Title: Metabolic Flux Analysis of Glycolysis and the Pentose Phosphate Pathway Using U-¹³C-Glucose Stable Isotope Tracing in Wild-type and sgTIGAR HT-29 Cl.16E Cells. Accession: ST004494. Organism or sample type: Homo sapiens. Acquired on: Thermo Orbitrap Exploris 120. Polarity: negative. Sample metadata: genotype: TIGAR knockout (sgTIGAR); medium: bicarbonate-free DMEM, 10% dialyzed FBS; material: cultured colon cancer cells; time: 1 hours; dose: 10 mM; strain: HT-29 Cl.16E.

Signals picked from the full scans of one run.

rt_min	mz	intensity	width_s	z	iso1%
5.72	774.722	2.4e5	4	-	-
5.72	79.963	2.4e5	3	-	-
5.72	641.090	2.0e5	7	-	-
5.72	203.087	1.9e6	4	-	-
5.72	398.886	1.7e6	4	-	-
5.72	174.947	8.6e5	5	-	-
5.72	518.845	2.9e5	4	-	-
5.72	732.722	1.9e5	3	-	-
5.73	534.805	5.5e5	4	-	-
5.73	298.858	5.0e5	4	-	-
5.73	356.861	2.7e5	4	-	-
5.73	259.022	2.6e5	2	-	-
5.73	902.767	2.5e5	2	-	-
5.73	632.782	2.1e5	3	-	-
5.73	755.801	2.0e5	1	-	-
5.73	668.815	1.7e5	5	-	-
5.73	189.004	1.7e5	2	-	-
5.73	197.895	1.6e6	4	-	-
5.73	510.859	5.3e5	4	-	-
5.73	450.838	2.9e5	8	-	-
5.73	676.745	2.4e5	2	-	-
5.74	191.020	1.9e6	2	-	-
5.74	826.772	2.4e5	5	-	-
5.74	428.856	2.0e5	6	-	-
5.74	474.812	1.7e5	1	-	-
5.74	630.818	8.1e5	6	-	-
5.74	234.029	5.9e5	2	-	-
5.74	728.795	4.2e5	5	-	-
5.74	179.884	3.5e5	4	-	-
5.74	178.960	3.4e5	4	-	-
5.74	176.890	2.0e5	4	-	-
5.75	434.864	1.7e6	8	-	-
5.75	197.895	1.6e6	1	-	-
5.75	336.887	1.6e6	8	-	-
5.75	532.841	1.2e6	7	-	-
5.75	265.148	4.6e5	6	-	-
5.75	188.953	2.6e5	5	-	-
5.75	73.030	2.3e5	14	-	-
5.75	535.037	7.0e5	2	-	-
5.75	532.829	2.7e5	7	-	-
5.75	166.975	2.3e5	5	-	-
5.76	152.986	9.9e5	1	-	-
5.76	848.754	2.5e5	7	-	-
5.76	548.815	2.5e5	7	-	-
5.76	176.932	2.4e5	2	-	-
5.76	570.797	2.3e5	8	-	-
5.76	203.023	2.3e5	4	-	-
5.77	193.026	6.3e5	4	-	-
5.77	750.777	4.8e5	4	-	-
5.77	352.861	2.4e5	8	-	-
5.77	74.025	2.3e5	7	-	-
5.77	112.012	1.8e5	7	-	-
5.77	290.088	1.7e6	2	1	13
5.77	293.098	1.0e6	2	1	11
5.77	322.045	6.1e5	2	-	-
5.77	733.099	3.0e5	2	1	27
5.77	831.076	2.2e5	2	-	-
5.77	711.117	1.7e5	2	-	-
5.78	115.004	9.4e5	1	-	-
5.78	229.012	3.8e5	4	-	-
5.78	772.760	2.9e5	4	-	-
5.78	370.054	2.5e5	2	-	-
5.78	194.900	9.0e5	7	-	-
5.78	554.823	8.9e5	5	-	-
5.78	296.982	3.8e5	3	-	-
5.78	472.820	1.9e5	2	-	-
5.78	296.820	1.8e5	2	-	-
5.78	141.017	1.5e6	5	-	-
5.78	318.877	6.6e5	9	-	-
5.78	652.801	6.5e5	5	-	-
5.78	166.975	4.1e5	2	-	-
5.78	72.993	2.5e5	1	-	-
5.78	870.736	2.1e5	6	-	-
5.79	117.010	6.2e5	1	-	-
5.79	174.988	2.0e5	11	-	-
5.79	554.810	1.7e5	3	-	-
5.79	71.014	1.6e6	1	-	-
5.79	456.846	7.1e5	4	-	-
5.79	238.977	3.9e5	2	-	-
5.79	576.805	3.4e5	2	-	-
5.79	674.783	2.9e5	2	-	-
5.79	668.774	1.9e5	2	-	-
5.80	136.024	1.1e6	1	1	16
5.80	247.032	2.8e5	2	-	-
5.80	238.910	1.7e5	3	-	-
5.80	402.995	1.4e6	2	1	14
5.80	275.022	1.0e6	2	1	14
5.80	331.948	3.8e5	2	-	-
5.80	274.025	2.6e5	2	-	-
5.81	691.027	1.7e6	2	1	12
5.81	593.050	1.1e6	2	1	10
5.81	713.009	5.4e5	2	-	-
5.81	810.986	3.0e5	1	-	-
5.81	203.023	2.5e5	1	-	-
5.81	789.005	2.2e5	1	-	-
5.81	568.058	8.7e5	2	1	34
5.81	545.981	5.2e5	2	1	14
5.81	547.923	3.0e5	1	-	-
5.81	645.900	1.9e5	1	-	-
5.81	643.958	1.8e5	1	-	-
5.82	136.024	1.4e6	1	-	-
5.82	241.012	8.9e5	2	1	7
5.82	111.009	8.5e5	2	-	-
5.82	427.964	4.1e5	2	-	-
5.82	575.081	3.5e5	2	-	-
5.82	323.029	2.7e5	2	-	-
5.82	525.941	2.1e5	1	-	-
5.82	329.987	6.1e5	5	-	-
5.82	804.086	5.1e5	1	-	-
5.82	659.040	4.7e5	1	-	-
5.82	448.004	4.6e5	2	1	14
5.82	639.000	3.0e5	1	-	-
5.82	73.020	2.4e5	2	-	-
5.82	660.982	2.2e5	1	-	-
5.82	513.029	1.9e5	2	-	-
5.83	120.981	1.2e6	1	-	-
5.83	541.023	6.9e5	4	-	-
5.83	508.013	6.2e5	2	1	26
5.83	429.032	3.8e5	2	-	-
5.83	430.036	2.7e5	2	-	-
5.83	535.037	2.3e5	2	-	-
5.83	196.036	9.7e5	1	-	-
5.83	195.033	7.3e5	1	-	-
5.83	637.058	5.1e5	2	1	18
5.83	72.017	3.4e5	4	-	-
5.83	409.954	2.5e5	4	-	-
5.83	73.020	2.2e5	1	-	-
5.83	405.982	2.0e5	4	-	-
5.83	848.093	1.8e5	2	-	-
5.83	136.024	1.7e6	2	1	18
5.83	308.005	8.1e5	3	-	-
5.83	118.014	6.4e5	5	-	-
5.83	150.971	4.8e5	2	-	-
5.83	102.970	2.3e5	2	-	-
5.83	274.009	2.2e5	3	-	-
5.83	825.125	1.7e5	2	-	-
5.84	158.925	1.5e6	2	-	-
5.84	519.041	1.2e6	2	1	10
5.84	443.046	1.1e6	3	1	10
5.84	89.024	9.7e5	4	-	-
5.84	311.977	8.4e5	3	1	7
5.84	197.040	8.0e5	1	-	-
5.84	941.113	5.7e5	2	1	28
5.84	377.034	4.1e5	2	2	32
5.84	755.075	3.1e5	3	1	29
5.84	614.089	2.9e5	2	-	-
5.84	997.642	2.5e5	1	-	-
5.84	170.977	2.2e5	2	-	-
5.84	903.115	2.0e5	2	-	-
5.84	169.985	1.9e5	2	-	-
5.84	654.082	1.5e6	2	1	18
5.84	501.031	1.4e6	2	1	8
5.84	730.077	8.7e5	2	1	19
5.84	424.049	5.3e5	3	1	14
5.84	200.947	4.8e5	2	-	-
5.84	403.054	4.7e5	2	-	-
5.84	963.095	4.7e5	3	-	-
5.84	87.009	4.7e5	7	-	-
5.84	271.984	4.3e5	2	-	-
5.84	523.013	3.9e5	2	-	-
5.84	113.015	3.6e5	2	-	-
5.84	88.040	2.9e5	7	-	-
5.84	387.972	2.5e5	3	-	-
5.84	948.654	2.3e5	1	-	-
5.84	195.992	2.3e5	2	-	-
5.84	712.066	2.2e5	2	-	-
5.84	476.078	2.0e5	2	-	-
5.84	70.234	1.8e5	2	-	-
5.85	232.010	1.8e6	3	-	-
5.85	265.043	1.7e6	2	-	-
5.85	865.118	1.3e6	2	1	22
5.85	259.022	5.7e5	3	-	-
5.85	112.052	1.3e6	2	1	5
5.85	196.036	1.2e6	4	-	-
5.86	136.024	1.4e6	4	-	-
5.86	752.060	6.8e5	3	-	-
5.86	887.100	3.4e5	2	1	31
5.86	676.064	3.3e5	3	-	-
5.86	300.866	3.2e5	2	-	-
5.86	850.036	2.9e5	2	-	-
5.86	985.077	2.1e5	3	-	-
5.86	116.026	4.5e5	4	-	-
5.86	774.042	3.4e5	2	1	20
5.86	114.019	3.1e5	5	-	-
5.86	244.997	2.8e5	2	-	-
5.86	203.023	2.7e5	3	-	-
5.86	872.018	2.4e5	2	-	-
5.86	497.102	1.9e5	2	-	-
5.86	1038.431	1.7e5	1	-	-
5.87	197.040	9.1e5	3	-	-
5.87	195.033	8.8e5	3	-	-
5.87	351.969	5.6e5	2	-	-
5.87	563.005	3.2e5	2	-	-
5.87	660.983	3.2e5	2	-	-
5.87	639.000	2.7e5	2	-	-
5.87	112.052	1.2e6	6	1	5
5.87	194.947	7.8e5	2	-	-
5.87	427.964	2.2e5	2	-	-
5.87	682.965	2.2e5	1	-	-
5.87	449.946	1.8e5	2	-	-
5.87	433.972	1.8e5	1	-	-
5.88	318.877	4.3e5	4	-	-
5.88	471.928	2.2e5	2	-	-
5.88	547.923	2.1e5	2	-	-
5.88	331.948	2.6e5	4	-	-
5.88	219.062	3.3e5	2	-	-
5.88	203.023	2.8e5	2	-	-
5.88	445.053	1.8e5	2	-	-
5.89	467.091	4.3e5	2	1	17
5.89	216.928	3.2e5	5	-	-
5.89	336.887	3.2e5	6	-	-
5.89	129.019	2.8e5	3	-	-
5.89	130.023	2.1e5	1	-	-
5.89	175.016	1.8e5	3	-	-
5.90	201.026	1.9e6	13	-	-
5.90	85.029	3.6e5	3	-	-
5.90	149.009	2.0e5	3	-	-
5.90	203.067	1.8e5	2	-	-
5.90	89.024	7.6e5	5	-	-
5.90	116.929	4.0e5	4	-	-
5.90	86.033	3.1e5	1	-	-
5.90	456.846	2.7e5	4	-	-
5.90	576.805	1.9e5	4	-	-
5.91	194.906	5.2e5	4	-	-
5.91	342.895	2.1e5	6	-	-
5.91	136.024	7.5e5	2	-	-
5.91	238.910	2.0e5	7	-	-
5.92	134.895	3.5e5	4	-	-
5.92	121.030	3.0e5	4	1	8
5.92	165.019	4.2e5	3	1	12
5.92	154.966	1.7e5	5	-	-
5.92	265.043	1.4e6	2	-	-
5.92	87.036	3.0e5	1	-	-
5.93	175.016	1.5e6	2	1	9
5.93	173.009	1.4e6	2	1	11
5.93	111.009	1.2e6	3	-	-
5.93	112.012	7.8e5	3	-	-
5.93	134.895	3.2e5	1	-	-
5.93	73.021	2.8e5	3	-	-
5.93	88.040	2.5e5	2	-	-
5.94	175.016	1.3e6	2	1	10
5.94	296.057	6.0e5	2	-	-
5.94	732.048	1.8e5	2	1	22
5.94	116.929	4.2e5	2	-	-
5.94	365.520	3.0e5	2	-	-
5.95	260.892	2.8e5	7	-	-
5.96	194.906	7.8e5	1	-	-
5.96	282.958	4.6e5	7	-	-
5.96	116.929	5.1e5	1	-	-
5.96	362.051	2.7e5	3	1	16
5.97	364.961	2.6e5	6	-	-
5.97	146.966	5.9e5	3	-	-
5.97	134.895	4.3e5	2	-	-
5.97	217.992	1.9e5	3	-	-
5.98	89.024	8.0e5	1	-	-
5.98	203.023	2.7e5	2	-	-
5.98	178.973	2.3e5	7	-	-
5.98	196.036	4.7e5	1	-	-
5.99	145.062	1.7e5	1	-	-
5.99	111.009	1.4e6	1	-	-
5.99	387.117	5.2e5	2	1	16
5.99	120.013	3.5e5	3	-	-
5.99	178.973	3.1e5	2	-	-
5.99	567.087	2.9e5	2	1	13
5.99	583.061	2.4e5	2	-	-
6.00	136.024	1.6e6	3	-	-
6.00	132.030	6.8e5	2	-	-
6.00	239.017	6.0e5	5	-	-
6.00	88.040	4.8e5	2	-	-
6.00	545.105	2.7e5	8	-	-
6.00	750.153	2.3e5	8	1	23
6.00	766.127	1.7e5	7	-	-
6.00	196.036	7.2e5	1	-	-
6.00	289.033	2.7e5	2	-	-
6.00	219.563	2.2e5	2	2	31
6.01	646.168	6.5e5	6	1	26
6.01	194.030	2.9e5	3	-	-
6.01	116.072	1.9e5	98	-	-
6.01	280.036	7.3e5	5	-	-
6.01	171.041	5.3e5	2	-	-
6.01	137.028	3.2e5	4	-	-
6.02	74.025	1.7e6	2	1	2
6.02	145.062	1.2e6	2	1	5
6.02	89.024	1.0e6	4	-	-
6.02	813.260	8.4e5	5	-	-
6.02	122.985	6.9e5	2	-	-
6.02	197.040	6.8e5	3	-	-
6.02	88.040	6.3e5	5	1	8
6.02	829.234	6.0e5	4	-	-
6.02	128.035	5.9e5	2	-	-
6.02	974.344	3.7e5	4	1	43
6.02	201.071	3.4e5	6	1	22
6.02	425.146	2.7e5	4	1	21
6.02	668.150	2.7e5	7	1	22
6.02	408.012	2.5e5	3	-	-
6.02	153.031	2.5e5	2	-	-
6.02	88.988	2.0e5	8	-	-
6.02	201.025	1.9e6	1	-	-
6.02	196.036	8.6e5	3	-	-
6.02	116.007	6.9e5	4	-	-
6.02	690.217	2.7e5	5	1	25
6.02	731.257	2.5e5	4	1	36
6.02	548.191	2.5e5	4	1	25
6.02	73.041	2.2e5	2	-	-
6.02	147.030	1.8e5	11	-	-
6.02	111.009	1.8e6	3	-	-
6.02	630.194	1.2e6	6	1	22
6.02	185.057	7.3e5	2	1	8
6.02	118.014	5.2e5	4	-	-
6.02	996.326	3.4e5	4	1	28
6.02	851.216	2.9e5	6	-	-
6.02	119.017	2.1e5	5	-	-
6.02	914.323	1.9e5	3	-	-
6.03	791.278	1.3e6	4	1	28
6.03	128.035	5.8e5	2	1	9
6.03	159.078	2.7e5	2	-	-
6.03	814.264	2.4e5	5	1	35
6.03	92.034	2.0e5	7	-	-
6.03	136.024	1.6e6	4	-	-
6.03	117.010	1.5e6	4	-	-
6.03	202.079	1.0e6	6	-	-
6.03	72.993	7.0e5	8	-	-
6.03	195.033	6.8e5	8	-	-
6.03	203.087	5.6e5	5	-	-
6.03	112.012	3.3e5	9	-	-
6.03	116.026	3.2e5	6	-	-
6.03	130.087	3.2e5	80	-	-
6.03	113.016	3.2e5	5	-	-
6.03	1012.299	2.5e5	4	1	31
6.04	728.171	3.3e5	7	-	-
6.04	146.046	2.1e5	8	-	-
6.04	112.052	8.7e5	1	-	-
6.05	132.030	1.5e6	2	1	7
6.05	480.982	2.5e5	4	1	19
6.05	201.026	1.9e6	5	-	-
6.05	189.052	1.2e6	2	-	-
6.05	89.024	9.4e5	2	-	-
6.05	246.073	3.5e5	2	1	16
6.05	175.036	2.7e5	2	-	-
6.07	712.197	5.2e5	8	-	-
6.07	154.062	4.0e5	6	-	-
6.07	204.988	1.9e5	6	-	-
6.07	895.263	1.7e5	6	-	-
6.07	117.010	1.0e6	2	-	-
6.07	89.024	8.2e5	6	-	-
6.07	529.131	6.0e5	9	1	16
6.07	203.023	3.2e5	3	-	-
6.09	136.024	1.0e6	2	-	-
6.09	154.062	4.4e5	3	1	8
6.09	204.988	2.6e5	4	-	-
6.09	259.022	1.1e6	4	-	-
6.09	117.010	8.9e5	1	-	-
6.09	112.052	8.1e5	6	-	-
6.09	178.973	2.3e5	4	-	-
6.10	88.040	3.5e5	2	-	-
6.11	117.010	8.2e5	3	-	-
6.11	290.066	3.7e5	3	-	-
6.11	136.024	8.6e5	1	-	-
6.11	551.113	2.3e5	6	-	-
6.11	489.994	1.9e5	4	1	16
6.13	319.044	3.0e5	2	-	-
6.13	203.023	2.6e5	2	-	-
6.13	136.024	6.6e5	2	-	-
6.13	134.895	2.3e5	4	-	-
6.13	349.054	2.3e5	2	-	-
6.14	111.009	1.9e6	4	-	-
6.14	113.016	4.0e5	5	-	-
6.14	116.026	4.5e5	4	-	-
6.14	114.019	3.4e5	2	-	-
6.14	289.115	2.8e5	2	-	-
6.15	236.988	6.2e5	3	-	-
6.15	439.096	3.5e5	3	1	20
6.15	197.040	1.4e6	1	-	-
6.15	115.022	7.8e5	1	-	-
6.15	112.012	7.4e5	1	-	-
6.15	113.016	7.4e5	1	-	-
6.15	173.009	7.4e5	1	1	6
6.15	516.107	6.2e5	2	1	14
6.15	87.009	5.2e5	2	-	-
6.15	216.909	4.8e5	1	-	-
6.16	174.937	1.0e6	2	-	-
6.16	363.010	2.8e5	1	-	-
6.16	275.008	2.6e5	1	-	-
6.16	295.894	3.9e5	2	1	13
6.16	358.841	2.1e5	3	-	-
6.17	179.883	1.5e6	2	-	-
6.17	377.993	8.4e5	2	-	-
6.17	97.959	6.4e5	2	-	-
6.17	134.895	5.5e5	2	-	-
6.17	398.027	3.5e5	3	1	14
6.17	260.840	3.5e5	2	1	15
6.17	195.927	3.4e5	2	-	-
6.17	79.957	3.2e5	2	-	-
6.17	236.884	2.7e5	2	-	-
6.17	639.872	2.4e5	2	-	-
6.17	118.942	2.3e5	3	-	-
6.17	261.835	2.2e5	2	-	-
6.17	275.022	2.1e5	3	-	-
6.17	681.008	1.9e5	2	-	-
6.17	180.883	1.8e5	2	-	-
